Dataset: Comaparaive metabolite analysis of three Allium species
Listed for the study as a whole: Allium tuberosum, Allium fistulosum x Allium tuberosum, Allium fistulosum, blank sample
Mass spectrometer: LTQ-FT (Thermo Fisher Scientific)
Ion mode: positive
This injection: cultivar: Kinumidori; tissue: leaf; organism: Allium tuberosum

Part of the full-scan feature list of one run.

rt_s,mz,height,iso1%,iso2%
3074,628.209,3.5e4,-,-
3074,372.102,2.3e4,-,-
3076,776.239,1.1e5,-,-
3076,619.451,2.9e4,-,-
3077,593.149,1.8e4,-,-
3079,469.356,6.6e4,29,-
3079,308.001,4.9e4,-,-
3079,757.546,2.9e4,-,-
3081,889.240,2.1e4,-,-
3081,521.129,1.9e4,-,-
3081,601.414,1.8e4,-,-
3082,628.186,4.5e4,-,-
3082,779.234,2.1e4,-,-
3084,780.530,4.6e4,-,-
3085,378.029,5.2e4,-,-
3087,693.237,8.3e4,37,-
3088,895.454,6.2e4,-,-
3088,677.262,5.5e4,-,-
3088,655.281,4.8e4,33,-
3088,879.479,3.2e4,73,-
3088,1263.565,2.7e4,-,-
3088,816.220,2.6e4,-,-
3088,1495.714,2.0e4,-,-
3090,308.566,2.2e4,-,-
3090,642.201,2.2e4,-,-
3090,889.243,2.0e4,-,-
3091,612.293,2.1e4,-,-
3093,308.002,5.1e4,-,-
3094,667.166,2.1e4,-,-
3094,553.264,1.9e4,-,-
3096,702.203,3.4e4,-,-
3096,756.543,3.3e4,-,-
3096,1253.546,2.6e4,63,-
3096,609.242,1.9e4,-,-
3099,235.183,1.1e5,18,-
3099,378.029,7.2e4,-,-
3102,595.158,2.9e4,-,-
3104,554.169,6.5e4,-,-
3104,470.359,2.1e4,-,-
3104,792.448,2.1e4,-,-
